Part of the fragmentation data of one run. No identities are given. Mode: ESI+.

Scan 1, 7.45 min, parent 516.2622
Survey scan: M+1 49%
S > 40 %: 401.231. M 10–40 %: 70.068, 71.064, 73.080, 84.048, 97.026, 171.960, 175.130, 175.835, 209.055, 213.028, 234.109, 277.838, 298.900, 312.271, 345.393, 348.076, 355.220, 367.339, 371.437, 372.307, 374.370, 374.721, 374.944, 377.154, 377.444, 384.207, 419.807, 423.211, 429.165, 449.316, 452.046, 454.508, 459.251, 477.724, 499.229.

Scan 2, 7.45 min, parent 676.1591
S > 40 %: 103.037, 123.048, 163.920, 202.997, 229.102, 246.162, 247.091, 337.122, 342.768, 345.083, 401.234, 410.406, 412.045, 413.047, 475.184, 479.987, 483.837, 487.123, 487.982, 488.560, 490.687, 493.967, 494.161, 497.080, 508.754, 516.256, 534.988, 538.791, 552.233, 572.011, 578.046, 631.856, 640.719, 650.958, 659.098, 672.453.

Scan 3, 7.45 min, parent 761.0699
S > 40 %: 47.020, 63.948, 72.881, 87.099, 112.031, 159.827, 173.023, 202.087, 204.096, 214.238, 223.069, 236.980, 245.114, 247.752, 256.918, 271.114, 281.886, 284.075, 287.189, 298.106, 308.826, 312.776, 315.186, 364.275, 385.125, 439.265, 451.224, 475.187, 505.147, 505.396, 506.114, 565.017, 585.296, 591.012, 634.905, 676.300.

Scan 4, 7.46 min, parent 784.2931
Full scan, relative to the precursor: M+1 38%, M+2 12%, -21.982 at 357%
S > 40 %: 784.294. M 10–40 %: 493.193. W ≤ 10 %: 81.064, 101.079, 136.064, 144.958, 164.991, 173.097, 175.085, 193.768, 202.095, 219.796, 222.050, 250.107, 277.105, 386.060, 388.140, 389.661, 403.054, 461.347, 472.870, 483.921, 486.289, 487.461, 492.984, 494.774, 544.446, 550.263, 560.174, 564.046, 588.009, 593.095, 602.013, 679.234, 686.078, 687.415.

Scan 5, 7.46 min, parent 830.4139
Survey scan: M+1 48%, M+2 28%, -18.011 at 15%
S > 40 %: 830.419. M 10–40 %: 584.280, 683.353, 784.286. W ≤ 10 %: 180.202, 199.770, 204.094, 209.758, 223.042, 226.134, 227.069, 229.162, 240.774, 290.140, 299.359, 302.040, 327.932, 338.217, 348.960, 357.039, 357.369, 404.057, 420.074, 439.421, 444.375, 455.218, 461.456, 497.237, 499.110, 533.315, 602.292, 683.912, 689.052, 713.780, 784.987, 827.882.

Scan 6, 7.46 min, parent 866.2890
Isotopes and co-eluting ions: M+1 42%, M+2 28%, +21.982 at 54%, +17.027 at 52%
S > 40 %: 309.145, 371.169, 470.142, 830.411. M 10–40 %: 70.065, 84.044, 86.084, 122.897, 127.825, 139.037, 227.211, 282.287, 292.107, 375.124, 387.976, 395.081, 398.985, 413.118, 535.833, 547.201, 575.164, 625.092, 633.249, 641.687, 648.043, 660.744, 683.096, 683.350, 698.428, 711.698, 732.898, 742.123, 747.784, 761.222, 767.326, 771.052.

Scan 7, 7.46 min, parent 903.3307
S > 40 %: 309.143. M 10–40 %: 74.057, 195.014, 238.868, 245.757, 263.102, 276.114, 280.018, 316.130, 328.210, 395.123, 448.792, 471.194, 527.974, 549.034, 553.865, 575.181, 615.826, 650.134, 657.245, 658.351, 664.148, 699.160, 701.455, 703.485, 714.100, 748.311, 762.060, 762.320, 799.445, 804.196, 823.755, 830.391, 830.646, 840.942, 853.262.

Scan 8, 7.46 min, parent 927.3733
S > 40 %: 136.078, 213.112, 283.105, 336.715, 389.198, 389.794, 440.712, 446.998, 448.800, 452.978, 457.218, 512.568, 539.633, 542.356, 579.294, 585.432, 590.066, 598.539, 603.935, 614.295, 647.356, 657.259, 663.355, 664.155, 670.829, 686.745, 711.353, 718.376, 727.308, 758.564, 768.389, 786.043, 786.969, 881.443, 888.445, 903.467.

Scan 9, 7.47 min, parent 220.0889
S > 40 %: 44.054, 110.064, 136.932, 157.075. M 10–40 %: 56.946, 70.065, 72.083, 82.069, 114.059, 138.053, 153.140, 154.130, 155.044, 157.913, 158.951, 159.133, 160.002, 160.172, 161.097, 162.120, 164.100, 169.791, 173.035, 174.068, 175.072, 177.077, 178.920, 179.859, 180.020, 180.960, 183.087, 186.828, 189.999, 199.100, 199.830, 202.139.

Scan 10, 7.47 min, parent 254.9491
S > 40 %: 123.058, 218.924. M 10–40 %: 43.020, 49.986, 55.005, 57.954, 63.061, 68.051, 83.057, 84.086, 94.038, 97.031, 106.033, 108.049, 110.070, 111.084, 118.923, 125.057, 127.032, 136.937, 139.040, 166.137, 179.042, 196.966, 200.918, 209.132, 210.101, 236.928. W ≤ 10 %: 45.006, 46.071, 46.981, 47.956, 185.960, 186.810, 187.035, 187.801.

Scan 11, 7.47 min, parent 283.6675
S > 40 %: 124.944, 126.057, 136.067, 142.954, 146.030, 152.064, 186.001, 196.122, 206.026, 210.084, 267.155. M 10–40 %: 60.089, 61.023, 69.029, 74.009, 81.034, 84.048, 88.022, 89.041, 97.030, 100.023, 109.035, 110.079, 118.037, 122.028, 123.055, 130.048, 140.993, 142.024, 154.046, 164.039, 164.928, 180.108, 194.081, 200.051, 208.101.

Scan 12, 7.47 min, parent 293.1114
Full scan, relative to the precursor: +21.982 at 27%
S > 40 %: 70.070, 132.074, 136.059, 160.066. M 10–40 %: 71.074, 72.087, 74.006, 83.064, 84.046, 85.052, 86.972, 88.037, 98.036, 100.026, 102.060, 112.090, 114.062, 116.073, 117.073, 118.083, 126.058, 128.073, 130.055, 135.102, 143.063, 146.032, 147.088, 153.060, 158.102, 165.178, 175.124, 176.083, 177.122, 181.104, 184.129, 188.044.

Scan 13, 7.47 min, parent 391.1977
S > 40 %: 149.026. M 10–40 %: 130.090, 147.117, 153.064, 154.051, 181.070, 197.096, 234.916, 373.194, 377.785, 391.197. W ≤ 10 %: 68.963, 71.091, 103.075, 122.068, 128.057, 128.943, 129.103, 132.074, 136.059, 152.062, 168.145, 179.031, 199.082, 208.091, 219.986, 223.078, 226.134, 227.082, 244.127, 245.114, 257.069, 262.160, 306.042, 310.734, 316.040.

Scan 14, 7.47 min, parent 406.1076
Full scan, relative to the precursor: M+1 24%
S > 40 %: 331.081, 406.110. M 10–40 %: 55.050, 72.084, 79.084, 125.065, 129.109, 131.050, 136.061, 147.080, 149.031, 157.145, 173.114, 177.860, 181.066, 184.074, 189.219, 209.051, 223.107, 225.144, 228.076, 231.998, 240.090, 241.051, 241.925, 245.202, 285.066, 286.180, 294.039, 299.715, 302.043, 313.062, 333.152, 334.208, 335.712, 354.180.

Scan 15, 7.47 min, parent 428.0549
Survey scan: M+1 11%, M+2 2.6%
S > 40 %: 136.065. M 10–40 %: 348.081. W ≤ 10 %: 97.031.

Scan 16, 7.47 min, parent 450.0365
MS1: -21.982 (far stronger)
S > 40 %: 136.065, 200.938. M 10–40 %: 97.031, 216.993, 250.105, 296.960, 348.084. W ≤ 10 %: 45.905, 71.065, 98.983, 119.013, 130.055, 131.985, 158.047, 163.918, 174.068, 177.030, 178.083, 180.055, 198.987, 215.994, 232.094, 251.271, 254.951, 278.952, 300.694, 306.261, 308.111, 314.979, 321.034, 330.051, 352.075, 358.302, 370.073, 371.174, 450.031.

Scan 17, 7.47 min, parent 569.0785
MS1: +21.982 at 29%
S > 40 %: 428.062. M 10–40 %: 136.069, 177.041, 348.092, 422.114, 551.144. W ≤ 10 %: 143.957, 144.884, 145.930, 152.085, 159.831, 178.083, 179.054, 192.005, 200.817, 200.940, 206.056, 211.073, 213.093, 216.058, 216.999, 219.089, 232.064, 235.248, 236.029, 250.100, 280.056, 280.239, 294.782, 296.964, 307.664, 348.957, 374.039, 421.098, 432.061, 436.668.

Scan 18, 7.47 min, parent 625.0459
S > 40 %: 86.100, 186.085, 204.096, 428.045, 448.979. M 10–40 %: 70.068, 72.083, 113.969, 129.112, 182.083, 185.177, 190.220, 213.167, 221.090, 222.052, 232.056, 247.182, 256.824, 262.210, 283.808, 314.042, 321.394, 348.081, 360.692, 385.186, 405.012, 408.666, 410.048, 440.530, 450.156, 452.109, 476.702, 483.989, 486.419, 511.458, 513.657.

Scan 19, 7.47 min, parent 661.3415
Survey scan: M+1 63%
S > 40 %: 661.341. M 10–40 %: 123.061, 129.111, 145.026, 179.039, 182.848, 203.932, 206.824, 250.180, 268.240, 315.890, 325.841, 370.035, 374.186, 414.362, 415.046, 415.378, 431.080, 444.743, 466.007, 466.721, 480.141, 496.260, 513.294, 514.065, 514.313, 515.295, 521.343, 532.300, 539.092, 615.833, 625.053, 625.377, 632.097, 643.194, 654.247.

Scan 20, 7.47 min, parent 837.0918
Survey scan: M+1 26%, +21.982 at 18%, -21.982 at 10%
S > 40 %: 348.086. M 10–40 %: 70.045, 134.063, 204.781, 207.177, 232.096, 242.082, 250.109, 336.191, 349.790, 350.690, 352.949, 368.841, 371.031, 374.988, 383.122, 415.229, 422.460, 428.053, 435.738, 442.080, 478.421, 481.133, 490.021, 552.510, 556.853, 590.343, 629.079, 661.163, 661.330, 678.011, 683.993, 687.954, 694.801, 696.046, 698.343.

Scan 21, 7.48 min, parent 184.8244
S > 40 %: 87.102, 98.986, 125.005. M 10–40 %: 72.078, 126.008. W ≤ 10 %: 45.034, 46.039, 56.049, 60.084, 61.086, 71.076, 80.974, 86.099, 99.990, 105.114, 167.075.

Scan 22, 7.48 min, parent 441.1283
S > 40 %: 87.101, 98.987, 125.003, 126.006, 273.119, 361.093. M 10–40 %: 72.080, 80.977, 99.997, 122.073, 134.029, 157.064, 162.033, 179.057, 225.097, 231.051, 233.074, 238.078, 258.120, 291.133, 308.106, 343.078. W ≤ 10 %: 45.034, 60.083, 71.076, 104.056, 127.043, 150.060, 154.046, 167.079, 168.072, 183.064, 201.969, 208.071, 209.073, 245.050.

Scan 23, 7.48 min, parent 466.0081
S > 40 %: 112.050, 142.031, 203.071, 206.066, 250.107, 319.063, 337.084, 361.079, 368.032. M 10–40 %: 44.048, 73.049, 104.091, 115.012, 136.064, 146.982, 150.064, 157.900, 184.091, 216.910, 223.132, 227.073, 244.969, 274.100, 290.941, 303.118, 308.039, 308.868, 311.914, 312.259, 312.942, 313.109, 343.073, 345.038, 348.081, 375.429, 416.106.

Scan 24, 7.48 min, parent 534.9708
S > 40 %: 70.065, 86.096, 116.076, 412.505, 476.652. M 10–40 %: 72.080, 129.100, 145.014, 175.048, 184.095, 199.048, 206.064, 216.244, 303.065, 340.083, 371.171, 377.029, 389.168, 390.186, 391.898, 393.234, 394.054, 395.291, 396.247, 396.768, 396.955, 397.249, 399.086, 404.207, 430.196, 451.876, 457.557, 460.095, 497.823, 517.087, 518.142.

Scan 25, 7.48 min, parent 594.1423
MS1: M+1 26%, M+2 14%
S > 40 %: 177.038, 231.053, 243.059, 421.098, 475.104, 550.161. M 10–40 %: 136.051, 211.078, 215.047, 235.035, 245.061, 271.033, 275.025, 288.078, 306.084, 318.065, 346.073, 465.083, 474.183, 519.118, 532.144. W ≤ 10 %: 164.062, 170.031, 173.934, 179.055, 184.076, 193.072, 225.042, 257.092, 265.044, 287.051, 289.060, 297.056, 308.084, 319.010, 324.863.

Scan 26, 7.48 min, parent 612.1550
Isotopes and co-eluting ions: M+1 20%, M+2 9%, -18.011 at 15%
S > 40 %: 177.040, 421.104. M 10–40 %: 231.051, 243.054, 306.086, 475.117, 550.154. W ≤ 10 %: 136.044, 211.078, 235.028, 245.068, 271.030, 275.025, 288.078, 318.070, 346.070.

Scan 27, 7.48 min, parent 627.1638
S > 40 %: 177.040, 421.104. M 10–40 %: 231.053, 243.054, 275.029, 306.089, 318.077, 475.123, 550.151. W ≤ 10 %: 70.068, 184.083, 193.064, 235.037, 245.065, 271.028, 288.086, 289.055, 346.073, 403.108, 436.119, 483.087, 487.117, 498.140, 519.102, 532.135, 533.121, 537.136, 594.153, 609.193, 612.148, 627.167.

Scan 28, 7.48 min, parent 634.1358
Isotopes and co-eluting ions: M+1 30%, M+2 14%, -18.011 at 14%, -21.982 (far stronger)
S > 40 %: 572.132. M 10–40 %: 443.088. W ≤ 10 %: 296.100, 299.036, 330.089, 528.142, 554.117, 555.100.

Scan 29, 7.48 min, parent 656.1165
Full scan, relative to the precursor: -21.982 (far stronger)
S > 40 %: 572.132. M 10–40 %: 330.084, 332.038, 352.073, 443.097, 465.052, 554.127, 594.115. W ≤ 10 %: 101.046, 147.081, 189.097, 206.062, 265.710, 280.927, 295.204, 308.992, 310.179, 314.119, 334.197, 362.042, 371.458, 435.271, 450.320, 450.672, 450.941, 455.909, 456.248, 458.863, 482.901, 527.073, 528.155, 574.919, 628.332, 633.578, 634.109, 643.351.

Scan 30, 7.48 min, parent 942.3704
S > 40 %: 942.369. M 10–40 %: 125.970, 211.041, 266.843, 410.837, 433.239, 460.689, 475.662, 555.872, 588.917, 594.098, 622.351, 627.012, 631.408, 633.582, 634.176, 634.374, 635.263, 639.432, 646.495, 656.269, 686.189, 726.350, 746.924, 771.891, 810.426, 819.980, 822.618, 831.335, 842.846, 846.833, 881.468, 892.736, 896.936, 907.130, 937.956.

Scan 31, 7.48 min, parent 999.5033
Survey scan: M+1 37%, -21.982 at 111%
S > 40 %: 942.356, 999.493. M 10–40 %: 184.085, 218.831, 219.026, 225.859, 248.990, 280.178, 318.150, 354.426, 383.871, 409.689, 429.060, 434.799, 504.124, 510.715, 543.598, 564.470, 573.784, 601.351, 616.272, 616.457, 635.249, 668.047, 788.401, 827.094, 840.567, 858.920, 878.917, 907.786, 908.015, 938.658, 942.218, 942.818, 942.999, 971.540.

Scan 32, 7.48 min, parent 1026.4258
S > 40 %: 563.602, 999.213, 999.510, 1026.437. M 10–40 %: 204.090, 257.245, 270.166, 271.797, 281.764, 299.270, 343.333, 374.145, 406.090, 422.226, 432.239, 484.657, 499.204, 518.526, 529.661, 629.562, 631.920, 669.366, 689.193, 751.571, 762.184, 767.349, 767.988, 772.079, 772.973, 776.932, 779.081, 810.458, 829.999, 851.584, 865.391, 870.512.

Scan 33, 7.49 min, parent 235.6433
S > 40 %: 70.067, 84.084. M 10–40 %: 72.083, 129.109. W ≤ 10 %: 42.035, 85.089, 88.044, 101.110, 124.067, 148.119, 153.868, 209.891.

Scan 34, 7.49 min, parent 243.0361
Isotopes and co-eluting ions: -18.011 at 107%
S > 40 %: 43.021, 69.038, 70.068, 81.038, 84.082, 88.042, 98.986, 109.036. M 10–40 %: 56.963, 71.060, 72.081, 83.003, 85.025, 92.037, 112.031, 116.024, 129.114, 136.065, 140.023, 149.892, 151.067, 152.099, 152.970, 153.098, 155.058, 157.077, 159.941, 163.081, 165.083, 167.071, 167.841, 168.928, 176.119, 182.962, 184.085, 215.249.

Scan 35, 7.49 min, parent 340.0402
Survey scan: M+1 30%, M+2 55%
S > 40 %: 86.099, 262.957. M 10–40 %: 71.075, 84.052, 131.050, 155.084, 181.070, 184.081, 185.078, 218.928, 280.962, 322.030. W ≤ 10 %: 44.049, 60.079, 70.064, 85.041, 96.922, 98.983, 108.000, 109.965, 112.052, 115.945, 123.056, 125.006, 127.050, 130.053, 136.072, 158.029, 170.091, 173.988, 176.013, 178.956, 182.954, 184.963, 225.030, 236.945.

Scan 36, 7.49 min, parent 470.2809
S > 40 %: 84.083, 470.283. M 10–40 %: 208.064, 238.080, 262.959, 386.127. W ≤ 10 %: 70.064, 75.009, 76.029, 126.058, 128.073, 130.053, 140.033, 142.034, 144.019, 162.029, 169.066, 170.031, 178.011, 179.061, 182.073, 185.086, 220.076, 226.085, 236.930, 243.043, 256.095, 269.067, 274.107, 289.062, 290.088, 291.082, 337.228, 340.042, 398.126, 434.149.

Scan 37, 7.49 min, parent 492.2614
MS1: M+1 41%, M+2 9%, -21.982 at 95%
S > 40 %: 492.267. M 10–40 %: 272.147, 289.174, 372.220. W ≤ 10 %: 81.034, 121.901, 123.070, 126.061, 141.929, 168.070, 171.077, 182.882, 184.083, 185.076, 208.058, 211.031, 213.089, 227.098, 255.122, 318.238, 328.075, 333.301, 350.982, 355.183, 379.968, 386.096, 388.306, 403.207, 450.240, 451.019, 457.080, 463.242, 466.023, 470.292, 474.238, 475.245.

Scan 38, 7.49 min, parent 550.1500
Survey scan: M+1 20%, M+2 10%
S > 40 %: 177.040, 231.053, 421.104. M 10–40 %: 136.042, 235.028, 243.052, 245.065, 271.040, 275.027, 288.076, 306.089, 318.070, 475.113, 492.251, 532.148, 550.154. W ≤ 10 %: 130.053, 142.034, 164.846, 168.019, 184.076, 186.022, 193.068, 203.047, 209.063, 211.075, 215.057, 221.098, 231.797, 237.006, 244.065, 265.092, 346.062, 367.154, 457.128, 487.114.

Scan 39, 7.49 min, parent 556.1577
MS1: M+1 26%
S > 40 %: 177.043, 231.055, 421.098, 427.103. M 10–40 %: 46.048, 101.930, 147.899, 195.053, 199.110, 206.969, 211.024, 235.035, 243.056, 245.083, 247.102, 249.061, 270.120, 275.041, 288.074, 298.024, 306.099, 318.085, 324.083, 343.899, 380.859, 390.738, 396.821, 397.008, 418.058, 449.325, 473.262, 475.117, 478.655, 480.246, 481.106, 550.164.

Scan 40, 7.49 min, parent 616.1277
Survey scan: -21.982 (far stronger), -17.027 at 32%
S > 40 %: 177.038, 179.035, 245.052, 247.063, 308.086, 357.087, 419.896, 424.099, 425.090, 487.129, 554.157, 567.315, 572.142. M 10–40 %: 97.010, 116.946, 158.146, 181.032, 184.081, 231.057, 237.021, 243.050, 245.984, 322.057, 341.155, 358.097, 374.411, 385.224, 416.095, 423.104, 427.129, 429.162, 440.898, 443.094, 461.124, 478.114, 486.140.

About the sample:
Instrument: ABI Sciex 6600 TripleTOF
Sample: run type: pooled QC; material: Breast cancer cells; treatment: quality control; chromatography: Reversed phase; ACQUITY UPLC BEH Amide (100 x 2.1mm,1.7um); sample source: MCF-7 cell
Dataset: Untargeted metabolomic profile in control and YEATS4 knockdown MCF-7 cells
